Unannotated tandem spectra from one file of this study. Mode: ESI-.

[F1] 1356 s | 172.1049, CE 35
mz <- c(127.091, 145.046, 154.945, 155.993, 157.075, 158.118)
intensity <- c(0.021, 0.030, 0.023, 1.000, 0.777, 0.035)

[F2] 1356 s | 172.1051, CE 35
mz <- c(155.977, 156.976)
intensity <- c(1.000, 0.724)

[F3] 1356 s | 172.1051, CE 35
mz <- c(155.992, 156.945)
intensity <- c(1.000, 0.697)

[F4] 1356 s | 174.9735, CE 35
mz <- c(130.954, 147.020)
intensity <- c(1.000, 0.107)

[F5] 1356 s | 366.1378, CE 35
mz <- c(286.112, 287.089)
intensity <- c(1.000, 0.209)

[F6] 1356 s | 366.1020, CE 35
mz <- c(286.105, 287.072)
intensity <- c(1.000, 0.171)

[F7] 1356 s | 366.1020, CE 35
mz <- c(286.117, 287.038, 287.051)
intensity <- c(1.000, 0.044, 0.040)

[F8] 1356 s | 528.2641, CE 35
mz <- c(448.267, 449.231)
intensity <- c(1.000, 0.236)

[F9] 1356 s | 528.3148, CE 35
mz <- c(448.264, 449.242)
intensity <- c(1.000, 0.246)

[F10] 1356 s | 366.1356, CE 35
mz <- c(237.169, 286.171, 287.119, 287.175, 347.216)
intensity <- c(0.021, 1.000, 0.024, 0.150, 0.028)

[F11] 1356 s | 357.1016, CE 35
mz <- c(163.076, 231.139, 233.154, 243.033, 244.036, 274.145, 276.161, 277.144, 297.152, 312.840)
intensity <- c(0.056, 0.067, 0.146, 1.000, 0.082, 0.039, 0.027, 0.184, 0.038, 0.036)

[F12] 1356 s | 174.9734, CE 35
mz <- c(130.966)
intensity <- c(1.000)

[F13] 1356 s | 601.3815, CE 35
mz <- c(187.118, 261.162, 413.259, 431.271, 432.275, 583.368)
intensity <- c(0.076, 0.062, 0.025, 1.000, 0.169, 0.076)

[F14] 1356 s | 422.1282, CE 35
mz <- c(135.044, 162.031, 163.039, 215.001, 228.009, 242.996, 244.004, 245.008, 342.171, 343.119, 343.174, 354.102, 365.195, 377.852)
intensity <- c(0.040, 0.116, 0.436, 0.350, 0.022, 0.830, 1.000, 0.080, 0.491, 0.077, 0.090, 0.037, 0.065, 0.026)

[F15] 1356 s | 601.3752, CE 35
mz <- c(187.111, 261.155, 413.253, 431.265, 432.268, 583.362)
intensity <- c(0.075, 0.062, 0.026, 1.000, 0.172, 0.077)

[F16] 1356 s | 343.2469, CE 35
mz <- c(145.066, 215.187, 216.191, 229.041, 264.187, 281.240, 282.244, 325.234, 326.237)
intensity <- c(0.186, 1.000, 0.101, 0.063, 0.026, 0.208, 0.032, 0.192, 0.026)

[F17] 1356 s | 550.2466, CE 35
mz <- c(221.842, 346.902, 374.068, 374.201, 375.218, 413.888, 414.889, 430.296, 453.231, 470.144, 482.818, 482.876, 506.255, 532.234)
intensity <- c(0.398, 0.086, 0.137, 0.463, 0.478, 0.133, 0.965, 0.297, 0.272, 0.107, 0.529, 1.000, 0.091, 0.079)

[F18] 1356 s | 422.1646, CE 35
mz <- c(135.055, 162.044, 163.052, 164.056, 215.019, 216.023, 228.028, 243.017, 244.025, 245.028, 342.200, 343.148, 343.203, 354.132)
intensity <- c(0.040, 0.120, 0.433, 0.039, 0.338, 0.027, 0.030, 0.833, 1.000, 0.074, 0.496, 0.101, 0.089, 0.031)

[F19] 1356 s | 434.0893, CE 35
mz <- c(149.060, 284.093, 365.195, 366.101, 367.103, 419.138)
intensity <- c(0.021, 0.045, 0.026, 1.000, 0.161, 0.028)

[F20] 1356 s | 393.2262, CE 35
mz <- c(195.082, 196.090, 247.154, 265.167, 266.170, 275.152, 277.131, 295.144, 313.135, 375.214)
intensity <- c(0.044, 0.045, 0.028, 1.000, 0.127, 0.020, 0.030, 0.150, 0.080, 0.050)

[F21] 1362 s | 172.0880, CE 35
mz <- c(155.975, 156.956)
intensity <- c(1.000, 0.629)

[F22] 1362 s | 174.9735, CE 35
mz <- c(130.896, 146.984, 147.072)
intensity <- c(1.000, 0.023, 0.027)

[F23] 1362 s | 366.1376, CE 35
mz <- c(286.136, 287.070)
intensity <- c(1.000, 0.187)

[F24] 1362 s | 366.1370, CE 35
mz <- c(286.117, 287.043)
intensity <- c(1.000, 0.176)

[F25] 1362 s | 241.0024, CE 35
mz <- c(160.933, 161.931, 161.977)
intensity <- c(1.000, 0.023, 0.023)

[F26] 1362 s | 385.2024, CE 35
mz <- c(243.144, 248.981, 261.172, 305.166, 305.202, 306.140, 316.974, 325.212, 340.230, 341.089, 341.134, 342.202, 355.188, 368.185)
intensity <- c(0.231, 0.555, 0.191, 0.264, 0.278, 0.247, 0.167, 0.225, 0.269, 0.176, 0.193, 1.000, 0.374, 0.192)

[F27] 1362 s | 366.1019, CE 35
mz <- c(286.144, 287.148)
intensity <- c(1.000, 0.103)

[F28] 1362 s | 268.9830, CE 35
mz <- c(118.992, 145.029, 146.037, 159.045, 169.014, 187.040, 189.055, 200.881, 201.881, 212.002, 223.839, 224.137, 224.878, 225.186)
intensity <- c(0.092, 0.057, 0.045, 0.093, 0.027, 0.095, 0.138, 1.000, 0.097, 0.065, 0.060, 0.163, 0.031, 0.034)

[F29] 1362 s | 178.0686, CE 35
mz <- c(134.011)
intensity <- c(1.000)

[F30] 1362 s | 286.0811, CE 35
mz <- c(112.985, 207.066, 239.903, 241.145, 267.196, 271.121, 272.125)
intensity <- c(0.416, 0.038, 0.080, 0.075, 0.059, 1.000, 0.112)

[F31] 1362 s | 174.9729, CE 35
mz <- c(146.975)
intensity <- c(1.000)

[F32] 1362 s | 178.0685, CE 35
mz <- c(133.949, 133.954)
intensity <- c(1.000, 0.159)

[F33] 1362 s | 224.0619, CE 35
mz <- c(96.959, 98.954, 143.047, 179.140)
intensity <- c(1.000, 0.029, 0.037, 0.037)

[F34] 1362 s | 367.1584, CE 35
mz <- c(239.128, 251.128, 253.144, 255.160, 269.139, 286.144, 287.056, 287.092, 287.148, 288.124, 288.161, 305.212, 323.222, 349.202)
intensity <- c(0.132, 0.229, 0.045, 0.291, 0.124, 1.000, 0.133, 0.122, 0.906, 0.715, 0.212, 0.108, 0.256, 0.347)

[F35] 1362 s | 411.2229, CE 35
mz <- c(175.040, 243.019, 262.136, 329.132, 331.113, 331.149, 332.217, 342.923, 354.134, 367.191, 368.196, 382.241, 386.248, 393.265)
intensity <- c(0.044, 0.048, 1.000, 0.055, 0.116, 0.070, 0.307, 0.043, 0.106, 0.236, 0.054, 0.099, 0.166, 0.105)

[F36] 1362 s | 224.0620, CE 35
mz <- c(79.956, 97.958, 98.954, 133.904, 143.047, 145.063, 179.140, 180.144, 181.120, 187.868, 194.078, 197.063, 197.075, 210.048)
intensity <- c(0.301, 0.229, 0.876, 0.294, 0.280, 0.266, 1.000, 0.154, 0.120, 0.111, 0.159, 0.827, 0.461, 0.161)

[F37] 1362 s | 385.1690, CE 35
mz <- c(124.007, 162.023, 187.007, 222.044, 254.981, 259.181, 260.185, 305.176, 306.133, 317.968, 318.873, 342.171, 355.158, 356.161)
intensity <- c(0.151, 0.347, 0.180, 0.216, 0.154, 0.706, 0.300, 0.341, 0.156, 0.236, 0.256, 0.261, 1.000, 0.625)

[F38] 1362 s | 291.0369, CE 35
mz <- c(193.087, 210.968, 211.079, 212.083, 245.078, 247.134, 247.170, 247.894, 273.150, 275.152, 276.156)
intensity <- c(0.047, 0.080, 1.000, 0.078, 0.044, 0.021, 0.093, 0.047, 0.033, 0.120, 0.028)

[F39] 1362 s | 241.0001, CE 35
mz <- c(161.035, 162.039)
intensity <- c(1.000, 0.052)

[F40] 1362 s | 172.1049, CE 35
mz <- c(155.987, 156.969)
intensity <- c(1.000, 0.702)

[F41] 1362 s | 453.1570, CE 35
mz <- c(316.947, 373.092, 385.168, 386.172)
intensity <- c(0.036, 0.040, 1.000, 0.158)

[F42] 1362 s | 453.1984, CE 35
mz <- c(373.127, 385.204, 386.207)
intensity <- c(0.032, 1.000, 0.175)

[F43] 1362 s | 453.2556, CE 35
mz <- c(241.106, 243.143, 244.147, 307.111, 308.115, 373.124, 374.128, 385.202, 386.205)
intensity <- c(0.027, 0.224, 0.021, 0.282, 0.031, 0.628, 0.121, 1.000, 0.185)

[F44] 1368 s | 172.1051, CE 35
mz <- c(131.106, 156.037, 156.976)
intensity <- c(0.067, 1.000, 0.683)

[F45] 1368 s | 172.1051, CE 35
mz <- c(156.033, 156.988)
intensity <- c(1.000, 0.742)

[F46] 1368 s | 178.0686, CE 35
mz <- c(133.982)
intensity <- c(1.000)

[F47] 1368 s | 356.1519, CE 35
mz <- c(276.148, 277.076, 277.145)
intensity <- c(1.000, 0.038, 0.038)

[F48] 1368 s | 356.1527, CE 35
mz <- c(276.117, 277.090)
intensity <- c(1.000, 0.149)

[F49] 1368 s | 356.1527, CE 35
mz <- c(276.124, 277.110)
intensity <- c(1.000, 0.280)

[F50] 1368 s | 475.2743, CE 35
mz <- c(175.037, 279.256, 299.226, 299.283, 300.229, 347.163, 356.146, 395.240, 430.158)
intensity <- c(0.082, 0.027, 1.000, 0.020, 0.182, 0.050, 0.039, 0.021, 0.021)

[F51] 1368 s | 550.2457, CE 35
mz <- c(219.845, 221.842, 374.068, 374.200, 414.888, 430.295, 453.230, 470.143, 482.190, 482.875, 506.178, 506.254, 507.167, 532.235)
intensity <- c(0.122, 1.000, 0.116, 0.518, 0.255, 0.408, 0.342, 0.121, 0.098, 0.252, 0.116, 0.134, 0.112, 0.136)

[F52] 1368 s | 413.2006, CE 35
mz <- c(164.018, 249.186, 262.112, 332.186, 333.189, 334.202, 346.169, 353.089, 356.117, 368.081, 368.976, 369.067, 369.173, 375.071)
intensity <- c(0.111, 0.093, 0.155, 0.202, 0.135, 0.633, 0.129, 0.394, 1.000, 0.101, 0.747, 0.237, 0.155, 0.132)

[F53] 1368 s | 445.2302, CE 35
mz <- c(255.255, 301.207, 302.211, 335.253, 365.058, 365.266, 366.054, 366.090, 378.133, 385.203, 386.207, 387.201, 427.217, 427.254)
intensity <- c(0.068, 0.655, 0.123, 0.291, 0.089, 0.230, 0.136, 0.061, 1.000, 0.906, 0.232, 0.112, 0.075, 0.137)

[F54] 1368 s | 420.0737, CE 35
mz <- c(308.117, 340.103, 341.104, 352.086, 352.853, 353.089, 356.054, 374.068, 375.071)
intensity <- c(0.025, 0.070, 0.071, 0.841, 0.021, 0.139, 0.021, 1.000, 0.163)

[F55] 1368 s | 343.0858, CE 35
mz <- c(149.060, 165.055, 217.123, 219.139, 220.142, 229.017, 230.020, 262.144, 263.129, 274.885)
intensity <- c(0.050, 0.040, 0.051, 0.170, 0.021, 1.000, 0.077, 0.028, 0.125, 0.061)

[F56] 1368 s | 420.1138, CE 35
mz <- c(238.018, 340.137, 341.137, 352.119, 352.887, 353.123, 374.103, 375.107, 377.129)
intensity <- c(0.028, 0.055, 0.024, 0.700, 0.022, 0.126, 1.000, 0.145, 0.029)

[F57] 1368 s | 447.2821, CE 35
mz <- c(157.031, 242.968, 310.962, 367.059, 368.055, 368.091, 374.104, 378.955, 379.141, 380.132, 387.255, 403.013, 429.270, 430.272)
intensity <- c(0.068, 0.045, 0.116, 0.047, 0.045, 0.127, 0.092, 0.163, 0.296, 0.049, 0.153, 0.098, 1.000, 0.168)

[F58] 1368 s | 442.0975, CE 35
mz <- c(264.117, 333.238, 362.060, 374.104, 375.106, 383.189, 385.206)
intensity <- c(0.026, 0.021, 0.064, 1.000, 0.148, 0.026, 0.044)

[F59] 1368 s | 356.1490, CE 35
mz <- c(276.184, 277.188)
intensity <- c(1.000, 0.126)

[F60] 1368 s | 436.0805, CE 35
mz <- c(164.935, 243.022, 328.118, 352.121, 354.100, 356.116, 357.118, 357.134, 368.925, 369.209, 378.135, 391.078, 392.250, 408.083)
intensity <- c(0.702, 0.065, 0.103, 0.066, 0.116, 1.000, 0.103, 0.055, 0.052, 0.128, 0.192, 0.042, 0.034, 0.184)

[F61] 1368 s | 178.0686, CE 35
mz <- c(133.970)
intensity <- c(1.000)

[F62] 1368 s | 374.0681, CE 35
mz <- c(185.024, 198.029, 261.991, 270.113, 271.121, 288.978, 292.095, 293.043, 295.058, 305.969, 306.918, 329.066, 330.064, 331.066)
intensity <- c(0.095, 0.127, 0.113, 0.075, 0.391, 0.100, 0.068, 0.135, 0.086, 0.132, 0.089, 0.142, 1.000, 0.173)

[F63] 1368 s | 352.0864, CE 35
mz <- c(272.143, 272.147, 273.003)
intensity <- c(1.000, 0.248, 0.041)

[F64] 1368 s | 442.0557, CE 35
mz <- c(264.090, 333.207, 362.025, 374.068, 375.070, 383.153, 385.169, 423.275)
intensity <- c(0.021, 0.024, 0.058, 1.000, 0.139, 0.027, 0.041, 0.026)

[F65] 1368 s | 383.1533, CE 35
mz <- c(113.024, 175.024, 176.027, 236.137, 302.176, 303.087, 304.118, 314.853, 325.183, 327.126, 339.198, 353.142, 364.184, 365.186)
intensity <- c(0.109, 0.245, 0.129, 0.102, 0.115, 0.131, 0.237, 0.126, 0.124, 0.158, 0.107, 0.112, 1.000, 0.259)

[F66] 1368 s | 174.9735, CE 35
mz <- c(130.959, 146.942)
intensity <- c(1.000, 0.056)

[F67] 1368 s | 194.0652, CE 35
mz <- c(149.962)
intensity <- c(1.000)

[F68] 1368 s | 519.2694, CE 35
mz <- c(175.038, 193.051, 299.227, 300.231, 343.221, 344.225, 383.223, 385.203, 391.026, 392.033, 425.214, 451.146, 451.181, 452.050)
intensity <- c(0.130, 1.000, 0.280, 0.049, 0.416, 0.084, 0.043, 0.043, 0.169, 0.066, 0.061, 0.084, 0.110, 0.046)

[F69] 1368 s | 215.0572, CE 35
mz <- c(79.963, 80.971, 125.883, 133.077, 135.056, 135.092, 136.096, 151.089, 153.141, 171.117, 173.108)
intensity <- c(0.534, 0.124, 0.075, 0.025, 0.028, 1.000, 0.066, 0.023, 0.025, 0.026, 0.021)

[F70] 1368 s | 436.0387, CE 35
mz <- c(164.917, 242.997, 328.086, 352.086, 354.065, 356.081, 357.097, 368.889, 369.174, 375.070, 378.098, 391.041, 392.211, 408.043)
intensity <- c(0.688, 0.065, 0.092, 0.067, 0.080, 1.000, 0.152, 0.031, 0.536, 0.029, 0.074, 0.040, 0.032, 0.182)

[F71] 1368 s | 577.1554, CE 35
mz <- c(187.007, 297.243, 304.913, 367.158, 368.161, 400.216, 402.232, 440.889, 498.289, 508.814, 508.874, 509.275, 531.191, 531.257)
intensity <- c(0.615, 0.075, 0.062, 1.000, 0.146, 0.062, 0.136, 0.191, 0.149, 0.124, 0.107, 0.162, 0.187, 0.130)

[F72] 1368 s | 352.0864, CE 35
mz <- c(272.171)
intensity <- c(1.000)

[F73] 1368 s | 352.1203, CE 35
mz <- c(272.148, 272.997)
intensity <- c(1.000, 0.071)

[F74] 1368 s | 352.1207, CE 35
mz <- c(272.189, 273.003)
intensity <- c(1.000, 0.074)

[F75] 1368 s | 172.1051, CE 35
mz <- c(156.030, 156.998)
intensity <- c(1.000, 0.653)

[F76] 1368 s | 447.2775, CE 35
mz <- c(157.025, 175.038, 367.259, 368.087, 379.136, 387.250, 388.254, 429.265, 430.268)
intensity <- c(0.080, 0.033, 0.050, 0.020, 0.042, 0.211, 0.037, 1.000, 0.181)

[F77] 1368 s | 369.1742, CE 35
mz <- c(168.989, 218.986, 257.012, 286.144, 287.147, 290.176, 300.902, 311.168, 326.068, 351.254, 352.085, 354.150, 357.067, 369.174)
intensity <- c(1.000, 0.729, 0.181, 0.225, 0.205, 0.296, 0.159, 0.223, 0.144, 0.127, 0.126, 0.201, 0.113, 0.327)

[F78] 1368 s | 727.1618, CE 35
mz <- c(272.128, 273.132, 352.085, 353.088, 374.067)
intensity <- c(0.399, 0.039, 1.000, 0.102, 0.127)

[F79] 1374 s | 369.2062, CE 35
mz <- c(169.002, 219.004, 287.172, 289.132, 290.201, 298.150, 300.928, 309.127, 311.195, 326.096, 353.174, 354.181, 357.097, 369.206)
intensity <- c(1.000, 0.726, 0.090, 0.158, 0.207, 0.095, 0.100, 0.068, 0.225, 0.063, 0.064, 0.155, 0.087, 0.284)

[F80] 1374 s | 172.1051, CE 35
mz <- c(155.997, 156.973)
intensity <- c(1.000, 0.629)

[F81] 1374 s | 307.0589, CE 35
mz <- c(227.040, 228.001, 228.016)
intensity <- c(1.000, 0.027, 0.028)

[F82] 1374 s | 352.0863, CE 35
mz <- c(272.129, 273.132, 274.134)
intensity <- c(0.611, 1.000, 0.219)

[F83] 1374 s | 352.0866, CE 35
mz <- c(272.048, 272.946, 273.054)
intensity <- c(1.000, 0.044, 0.040)

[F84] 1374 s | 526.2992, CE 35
mz <- c(446.248, 447.236)
intensity <- c(1.000, 0.240)

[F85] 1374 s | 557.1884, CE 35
mz <- c(193.035, 351.056, 363.144, 367.158, 381.028, 420.903, 477.101, 478.131, 488.889, 489.086, 489.827, 499.143, 511.134, 512.184)
intensity <- c(0.155, 1.000, 0.186, 0.450, 0.508, 0.293, 0.215, 0.263, 0.204, 0.260, 0.243, 0.131, 0.220, 0.762)

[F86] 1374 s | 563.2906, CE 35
mz <- c(388.216, 426.848, 427.858, 477.179, 482.294, 483.259, 483.298, 494.833, 494.928, 495.296, 495.776, 495.843, 496.273, 563.289)
intensity <- c(0.113, 0.105, 0.474, 0.285, 0.272, 0.106, 0.226, 0.827, 0.217, 0.201, 0.124, 0.269, 0.114, 1.000)

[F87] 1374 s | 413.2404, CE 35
mz <- c(332.219, 333.222, 334.235, 353.123, 356.152, 369.012, 369.049, 369.102, 369.209, 370.049, 383.247, 386.250, 387.253, 398.018)
intensity <- c(0.090, 0.114, 0.364, 0.145, 0.907, 1.000, 0.352, 0.173, 0.427, 0.099, 0.086, 0.120, 0.108, 0.213)

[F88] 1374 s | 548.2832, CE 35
mz <- c(413.241, 428.322, 429.326, 435.224, 451.260, 452.263, 467.310, 468.314, 481.233, 486.277, 504.288, 505.292, 530.270, 531.273)
intensity <- c(0.098, 0.572, 0.140, 0.075, 1.000, 0.202, 0.128, 0.090, 0.764, 0.061, 0.517, 0.112, 0.355, 0.049)

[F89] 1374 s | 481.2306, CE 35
mz <- c(413.236, 414.239)
intensity <- c(1.000, 0.201)

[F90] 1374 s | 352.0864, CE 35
mz <- c(272.118, 273.077)
intensity <- c(1.000, 0.028)

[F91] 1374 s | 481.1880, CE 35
mz <- c(413.200, 414.203)
intensity <- c(1.000, 0.182)
